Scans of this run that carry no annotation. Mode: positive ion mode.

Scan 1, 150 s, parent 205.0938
- ++++ 70-100%: 205.0921
- +++ 30-70%: 183.0787
- ++ 10-30%: 139.0532, 161.0666, 185.9698, 188.9723
- + 0-10%: 107.0856, 145.0111, 164.0555, 169.0177, 170.9612, 172.1309, 179.0289, 181.0378, 189.0401

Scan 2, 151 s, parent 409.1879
- ++++ 70-100%: 407.1906, 409.1873
- +++ 30-70%: 136.0630, 223.9360, 237.1251, 316.9184, 329.8993, 341.8752, 347.9081, 350.8736, 361.3788, 368.8810, 369.3884
- ++ 10-30%: 256.8856, 261.1356, 333.8908, 350.4101, 352.8852, 356.9106, 364.8587, 370.8839, 371.8736

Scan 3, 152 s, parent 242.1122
- ++++ 70-100%: 242.1097
- +++ 30-70%: 167.0625, 220.0965
- ++ 10-30%: 84.0794, 145.0514, 189.0796, 191.0177, 194.9053, 203.9139, 212.9160, 229.9499, 239.9450
- + 0-10%: 101.0611, 137.0619, 166.0575, 175.9332, 187.9076, 210.9956, 219.0516, 220.9026

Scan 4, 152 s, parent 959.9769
- ++++ 70-100%: 959.9642
- ++ 10-30%: 207.0619, 384.9120, 717.0941, 956.7131
- + 0-10%: 323.2433, 739.0562, 770.1579, 807.6818, 812.6266, 957.9737

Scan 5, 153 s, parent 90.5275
- ++++ 70-100%: 88.0230

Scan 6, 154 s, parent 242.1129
- ++++ 70-100%: 202.9538
- +++ 30-70%: 155.1087, 167.0626, 181.9742, 224.9393, 232.9361, 233.9360
- ++ 10-30%: 223.1151

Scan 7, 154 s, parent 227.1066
- ++++ 70-100%: 227.1042
- ++ 10-30%: 205.0911
- + 0-10%: 134.0463, 139.0516, 152.0619, 161.0643, 174.0701, 183.0767, 189.0438, 207.0525, 225.0630

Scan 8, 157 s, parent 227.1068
- ++++ 70-100%: 227.1058
- ++ 10-30%: 205.0902
- + 0-10%: 113.0232, 161.0674, 174.0682, 177.0570, 182.1825, 182.9404, 183.0802, 184.0831, 189.0427, 190.0458, 190.0666, 191.9379, 195.0654, 201.0145, 207.0480, 212.9383, 218.0339

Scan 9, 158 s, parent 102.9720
- ++++ 70-100%: 84.9612
- +++ 30-70%: 88.0254
- ++ 10-30%: 79.0181, 82.0245, 91.0265, 102.9696
- + 0-10%: 80.9163, 97.0285

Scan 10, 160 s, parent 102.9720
- ++++ 70-100%: 84.9592
- +++ 30-70%: 102.9707
- ++ 10-30%: 88.0239, 94.9997, 100.0303

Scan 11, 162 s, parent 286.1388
- ++++ 70-100%: 286.1351
- +++ 30-70%: 156.0102
- ++ 10-30%: 264.1165
- + 0-10%: 92.0513, 117.0934, 157.0110, 186.1469, 193.0374, 198.0893, 220.0981, 227.1006, 237.0802, 241.0338, 250.3160, 251.9107, 252.9257, 259.0151, 262.1190, 263.9020, 266.8912, 267.0983, 277.0999

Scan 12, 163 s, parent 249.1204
- ++++ 70-100%: 249.1175
- ++ 10-30%: 227.1039
- + 0-10%: 137.0134, 148.0442, 161.0652, 163.0293, 179.0518, 181.0389, 183.0790, 189.0435, 192.0419, 193.0637, 198.1009, 200.0694, 205.0922, 207.0556, 212.9196, 213.9214, 222.9214, 222.9496, 228.1052, 233.0690

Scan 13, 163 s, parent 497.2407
- ++++ 70-100%: 497.2346
- +++ 30-70%: 495.2372
- + 0-10%: 166.0863, 181.0426, 217.1320, 235.0742, 238.9993, 306.1467, 316.3359, 322.9172, 333.8504, 338.8548, 344.8315, 362.9795, 385.4765, 389.1793, 395.9766, 408.0020, 437.9304, 438.0024, 439.8923, 468.3322

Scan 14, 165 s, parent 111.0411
- ++++ 70-100%: 97.0267
- +++ 30-70%: 79.0205, 88.0048, 88.0247
- ++ 10-30%: 90.0065, 91.0268, 99.0133, 107.1230
- + 0-10%: 98.9039, 99.9766, 100.0474, 101.9145, 111.0402

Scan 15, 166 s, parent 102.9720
- ++++ 70-100%: 84.9603
- +++ 30-70%: 84.9759, 102.9714
- ++ 10-30%: 88.0268

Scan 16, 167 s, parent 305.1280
- ++++ 70-100%: 282.1225
- ++ 10-30%: 189.0459, 207.0604, 233.0704, 251.0822, 277.0969
- + 0-10%: 190.0451, 211.0652, 230.0807, 234.0745, 234.8994, 249.1112, 256.8738, 259.0805, 260.9098, 267.1425, 270.9062, 277.1244, 281.0956, 283.1198, 286.9375, 295.1075

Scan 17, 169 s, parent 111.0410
- ++++ 70-100%: 97.0306
- +++ 30-70%: 88.0222
- + 0-10%: 87.0071, 100.0430

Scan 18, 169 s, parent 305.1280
- ++++ 70-100%: 282.1226
- ++ 10-30%: 189.0461, 251.0819
- + 0-10%: 179.0426, 206.9173, 207.0512, 209.0613, 211.0604, 211.2064, 217.0397, 232.9305, 237.0811, 246.1417, 250.9459, 256.0331, 260.9289, 267.0467, 270.1366, 276.9255, 277.0940, 282.0593, 286.9297

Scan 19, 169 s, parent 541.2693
- ++++ 70-100%: 539.2623, 541.2648
- ++ 10-30%: 126.0946, 211.1688, 345.3294, 370.7948, 375.7821, 386.2068, 392.8313, 395.4872, 402.9898, 410.8387, 411.8466, 419.8330, 428.8377, 435.2219, 480.4689, 481.2679, 482.2708, 507.5029, 508.0036, 516.5034

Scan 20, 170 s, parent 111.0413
- ++++ 70-100%: 88.0237
- ++ 10-30%: 87.0033, 96.0099, 97.0307, 105.0160
- + 0-10%: 79.0171, 91.9099

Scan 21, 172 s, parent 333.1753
- ++++ 70-100%: 331.1666, 331.2212
- +++ 30-70%: 149.0589, 152.0743, 168.0728, 191.0583, 193.0605, 214.1466, 215.1046, 225.0662, 242.9066, 267.0696, 269.0887, 276.9021, 278.9196, 288.9399, 294.9101, 311.9119, 313.9280, 314.9309, 317.0880, 330.6710

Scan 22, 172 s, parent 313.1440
- ++++ 70-100%: 313.1424
- +++ 30-70%: 294.9193
- ++ 10-30%: 177.1101, 182.0745, 202.0762, 216.0827, 227.8935, 252.0800, 258.9020, 259.8947, 260.1085, 282.1245, 291.1291, 292.1243, 304.9978, 305.0916
- + 0-10%: 188.9956, 225.9004, 252.1262, 255.8888, 259.1367, 293.0381

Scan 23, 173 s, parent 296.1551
- ++++ 70-100%: 296.1518
- ++ 10-30%: 294.1451
- + 0-10%: 89.0568, 103.0655, 122.0353, 151.9484, 169.1576, 175.0701, 176.0790, 177.1121, 202.1055, 206.0444, 207.0545, 207.0912, 208.0121, 225.8568, 235.0596, 242.1253, 263.1060, 276.9237, 277.0646, 288.0489

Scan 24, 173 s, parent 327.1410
- ++++ 70-100%: 304.1360
- +++ 30-70%: 277.0973
- ++ 10-30%: 207.0538, 233.0675, 251.0789
- + 0-10%: 173.0469, 189.0496, 190.0069, 211.0769, 222.9074, 237.0405, 266.1380, 274.8917, 278.1065, 290.9118, 298.8828, 303.1160, 305.1342, 306.1517, 308.9069, 314.0845, 321.1200

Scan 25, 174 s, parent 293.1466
- ++++ 70-100%: 271.1300
- ++ 10-30%: 123.1242, 131.0042, 157.0790, 177.1337, 181.0461, 181.0892, 192.0411, 227.1014, 230.9273, 235.1115, 240.8712, 242.9062, 246.1460, 251.9176, 254.0633, 263.9322, 269.9157, 272.1382, 274.0642, 275.8940, 277.0947

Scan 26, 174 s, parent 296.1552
- ++++ 70-100%: 296.1524
- ++ 10-30%: 102.0916, 239.0749, 250.8730, 254.0112, 261.9078, 271.9215
- + 0-10%: 96.9955, 110.0736, 170.0783, 172.9521, 202.8589, 212.9188, 213.9148, 237.0320, 258.9636, 265.2820, 266.0909, 276.9222, 276.9496, 283.9279, 288.8957

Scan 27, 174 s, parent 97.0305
- ++++ 70-100%: 93.9483

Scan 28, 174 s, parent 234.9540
- ++++ 70-100%: 234.9520
- +++ 30-70%: 216.9389
- ++ 10-30%: 101.0682, 105.0341, 191.0570, 191.9804, 216.9750, 217.1066, 219.0538, 227.9394
- + 0-10%: 172.0465, 198.9396

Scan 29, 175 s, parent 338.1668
- ++++ 70-100%: 336.1600
- +++ 30-70%: 143.0086, 166.0839, 219.1191, 222.8822, 236.8606, 261.1353, 267.9167, 290.9066, 293.8686, 308.9066, 310.9267, 315.1489, 318.3863, 320.8991, 326.9346, 328.8762, 330.9107, 336.6516
- ++ 10-30%: 179.0928, 227.9839, 276.9034

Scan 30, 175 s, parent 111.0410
- ++++ 70-100%: 88.0225, 97.0308
- +++ 30-70%: 92.0253
- ++ 10-30%: 74.9754, 79.0152, 100.0333

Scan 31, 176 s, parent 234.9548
- ++++ 70-100%: 234.9521
- ++ 10-30%: 216.9409
- + 0-10%: 129.0542, 185.9450, 198.9286, 200.9427, 201.9560, 207.0617, 208.0563, 209.0735, 216.1214, 217.9393, 219.1012, 225.0604, 225.0830, 233.1070

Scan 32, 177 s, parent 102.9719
- ++++ 70-100%: 84.9625
- +++ 30-70%: 90.5227
- + 0-10%: 90.5557

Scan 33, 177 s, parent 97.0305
- ++++ 70-100%: 78.9964

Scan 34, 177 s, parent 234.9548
- ++++ 70-100%: 234.9511
- ++ 10-30%: 154.1469, 163.0226, 173.0480, 189.0465, 192.0629, 193.9466, 198.9247, 207.0505, 214.0030, 216.9431, 217.9431, 219.0724
- + 0-10%: 191.0670, 193.9747, 202.9426

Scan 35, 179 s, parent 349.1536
- ++++ 70-100%: 229.1404, 326.1486
- +++ 30-70%: 230.1474, 327.1730
- ++ 10-30%: 157.0717, 220.0033, 230.1190, 233.0715, 236.9590, 251.0764, 251.9031, 264.9319, 266.8489, 271.1309, 277.0969, 295.9195, 306.8806, 321.8774, 329.8836, 330.3931, 337.8884, 342.3909

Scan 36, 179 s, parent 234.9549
- ++++ 70-100%: 234.9525
- ++ 10-30%: 84.9618, 174.9304, 207.0513, 216.9343, 219.0550
- + 0-10%: 157.9206, 191.0228, 198.9311, 217.9540, 219.1028

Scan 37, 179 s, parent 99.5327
- ++++ 70-100%: 79.0182, 88.0230
- +++ 30-70%: 97.0292
- ++ 10-30%: 81.0123
- + 0-10%: 87.9000

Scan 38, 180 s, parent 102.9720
- ++++ 70-100%: 84.9614
- +++ 30-70%: 102.9704
- ++ 10-30%: 79.0192, 88.0221
- + 0-10%: 85.9641

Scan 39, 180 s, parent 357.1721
- ++++ 70-100%: 357.1674
- ++ 10-30%: 335.1562
- + 0-10%: 89.0597, 130.0625, 133.0868, 137.0604, 178.1154, 188.0560, 189.0488, 215.8908, 216.1290, 217.1134, 227.1765, 238.1489, 256.1577, 260.1037, 276.8341, 277.0886, 285.0638, 319.1055, 335.6591, 335.6717

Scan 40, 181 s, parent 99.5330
- ++++ 70-100%: 97.0285
- +++ 30-70%: 88.0233, 97.0079
- ++ 10-30%: 78.9965, 79.0198, 81.0014, 83.0168, 89.0298
- + 0-10%: 96.0098

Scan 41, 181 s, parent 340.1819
- ++++ 70-100%: 340.1780
- + 0-10%: 89.0655, 98.9749, 133.0822, 210.1159, 236.8792, 246.1831, 263.0717, 268.0648, 302.8578, 306.8989, 307.6749, 309.1191, 313.3846, 314.9611, 316.1565, 317.1488, 319.1022, 327.3955, 329.6880, 337.6869, 338.1735

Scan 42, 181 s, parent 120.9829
- ++++ 70-100%: 84.9613
- +++ 30-70%: 102.9706, 120.9826
- + 0-10%: 85.9678

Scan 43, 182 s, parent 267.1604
- ++++ 70-100%: 267.1579
- ++ 10-30%: 181.0858, 194.9046, 212.9210, 225.0891, 248.1296, 249.9375, 250.9409
- + 0-10%: 238.9275, 251.1351, 259.1237

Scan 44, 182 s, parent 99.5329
- ++++ 70-100%: 97.0289
- +++ 30-70%: 88.0230
- ++ 10-30%: 79.0166, 80.9943, 83.1070, 91.0273

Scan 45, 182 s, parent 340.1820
- ++++ 70-100%: 340.1789
- ++ 10-30%: 338.1710
- + 0-10%: 127.1481, 189.0440, 198.0882, 204.9558, 215.8844, 219.0777, 226.8745, 242.0788, 245.0703, 263.8875, 271.0835, 290.9064, 292.8970, 303.0734, 304.8847, 310.9102, 317.6756, 323.1878, 323.8629, 329.8973

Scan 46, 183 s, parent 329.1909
- ++++ 70-100%: 211.9583, 276.9067
- +++ 30-70%: 89.0618, 133.0839, 175.0990, 177.1070, 202.0998, 223.9249, 224.8966, 239.1457, 245.8636, 258.8975, 277.0342, 283.1770, 289.9122, 290.8985, 294.1848, 294.9106, 296.6741, 307.8824, 312.9390, 327.1833

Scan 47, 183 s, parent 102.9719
- ++++ 70-100%: 88.0228
- +++ 30-70%: 84.9615, 84.9990, 97.0270, 102.9685

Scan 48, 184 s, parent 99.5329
- ++++ 70-100%: 88.0244
- +++ 30-70%: 79.0169
- ++ 10-30%: 87.0046, 88.0072, 91.0231, 97.0305
- + 0-10%: 80.9939

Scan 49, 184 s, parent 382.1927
- ++++ 70-100%: 382.1887
- + 0-10%: 85.0696, 111.0452, 129.0550, 137.0626, 205.0871, 212.0893, 271.9237, 276.8690, 277.0757, 282.8981, 289.9144, 316.8896, 325.8764, 336.9046, 339.2009, 342.3535, 348.4172, 365.3543, 379.6772, 380.1842, 380.6884

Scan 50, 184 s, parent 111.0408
- ++++ 70-100%: 99.5318
- ++ 10-30%: 82.0218, 88.0237, 90.5276, 99.5123, 108.5356
- + 0-10%: 81.5190, 90.7778

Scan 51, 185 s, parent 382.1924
- ++++ 70-100%: 382.1909
- ++ 10-30%: 89.0598, 133.0867, 155.1443, 177.1113, 195.0983, 236.8722, 248.1073, 282.1611, 290.8993, 301.9462, 312.0772, 318.6647, 326.9920, 336.9128, 348.8782, 352.9590, 357.3806, 360.3517, 373.3556, 377.8665, 379.6838

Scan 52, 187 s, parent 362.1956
- ++++ 70-100%: 362.1935
- ++ 10-30%: 338.1670, 339.1746, 352.1941, 359.0538, 360.1890
- + 0-10%: 165.0515, 193.0359, 227.0539, 252.8654, 263.9142, 265.1589, 291.8979, 307.8668, 315.1009, 321.1230, 327.1971, 330.8578, 331.1480, 351.3713, 359.1872, 360.6754

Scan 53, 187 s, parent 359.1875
- ++++ 70-100%: 359.1836
- +++ 30-70%: 207.0510
- ++ 10-30%: 86.0986, 89.0641, 157.9332, 189.0449, 213.8780, 217.1052, 221.0129, 223.0876, 226.0698, 240.1123, 253.9172, 261.1328, 263.0788, 277.0710, 305.2244, 307.2494, 307.9001, 317.1070, 348.8787, 356.9011

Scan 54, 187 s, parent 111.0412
- ++++ 70-100%: 97.0298, 100.0359
- +++ 30-70%: 87.0035, 99.0267

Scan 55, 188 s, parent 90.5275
- ++++ 70-100%: 79.0243, 88.0248
- +++ 30-70%: 79.5146

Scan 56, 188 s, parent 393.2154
- ++++ 70-100%: 89.0591, 177.1109
- +++ 30-70%: 83.0518, 87.0466, 99.0768, 111.0471, 155.0652, 196.1344, 252.1259, 259.1159, 261.1198, 262.1611, 283.1739, 311.9081, 326.9954, 331.8767, 336.9009, 340.4056, 349.1799, 354.9040, 356.0457, 373.9032

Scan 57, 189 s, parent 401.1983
- ++++ 70-100%: 401.1962
- ++ 10-30%: 89.0609, 193.0650, 306.8482, 379.1814, 393.2308
- + 0-10%: 133.0241, 151.0899, 153.0563, 156.0827, 169.1010, 177.1124, 217.0831, 356.8835, 357.1785, 360.0715, 361.8809, 363.2040, 364.0377, 368.4077, 391.8617, 395.2202

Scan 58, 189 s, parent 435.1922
- ++++ 70-100%: 412.1818
- ++ 10-30%: 193.9416, 207.0513, 221.0177, 251.0845, 314.8449, 318.1663, 338.0032, 349.8937, 350.1812, 361.1852, 369.8738, 378.8578, 383.1494, 391.1710, 397.2569, 405.8351, 412.6855, 413.1801, 416.8427, 418.8503, 426.8448

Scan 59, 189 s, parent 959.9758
- ++++ 70-100%: 495.1114, 496.2021, 702.8621, 727.0088, 750.7123, 814.2752, 843.1265
- +++ 30-70%: 343.1488, 432.2216, 584.2249, 603.2099, 625.1780, 739.7319, 757.6561, 774.3432, 817.9291, 818.8328, 836.1559, 838.6653, 881.0940, 907.2903, 949.9922

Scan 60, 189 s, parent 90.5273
- ++++ 70-100%: 79.0182
- +++ 30-70%: 88.0247, 90.5261

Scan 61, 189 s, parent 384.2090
- ++++ 70-100%: 384.2039
- ++ 10-30%: 381.7003
- + 0-10%: 89.0681, 117.0951, 133.0876, 134.0904, 169.0625, 177.1110, 179.0035, 210.1176, 232.1248, 233.0716, 235.0793, 241.0794, 250.1071, 276.1573, 297.8573, 350.8853, 357.7809, 361.8786, 382.1986, 382.6895

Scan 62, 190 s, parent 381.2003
- ++++ 70-100%: 381.1964
- ++ 10-30%: 133.0887
- + 0-10%: 89.0613, 107.0668, 144.0785, 174.0737, 177.1149, 183.0757, 216.9001, 225.0649, 232.1270, 233.0715, 240.1089, 253.9167, 261.1373, 277.0958, 284.1319, 356.8194, 369.8997, 371.0331, 373.2236, 378.7287

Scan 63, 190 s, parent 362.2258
- ++++ 70-100%: 133.0873
- +++ 30-70%: 177.1129
- ++ 10-30%: 89.0848, 151.0967, 233.8990, 237.9029, 270.0714, 276.0290, 283.1731, 300.8691, 311.2346, 332.9059, 334.8271, 337.2031, 337.3705, 338.9283, 343.2095, 360.0267, 360.2364
- + 0-10%: 89.0658, 107.0695, 267.2910

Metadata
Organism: Homo sapiens
MS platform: maXis
Preparation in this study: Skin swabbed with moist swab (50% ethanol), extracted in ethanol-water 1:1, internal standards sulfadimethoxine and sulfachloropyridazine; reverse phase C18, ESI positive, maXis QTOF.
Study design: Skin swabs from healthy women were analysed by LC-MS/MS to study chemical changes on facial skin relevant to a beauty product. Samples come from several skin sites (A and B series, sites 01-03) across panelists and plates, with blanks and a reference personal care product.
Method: C18 reverse phase, ESI positive, maXis
Clinical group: healthy
Extract: ethanol-water 1:1
Material: facial skin swab
Data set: Shiseido skin samples
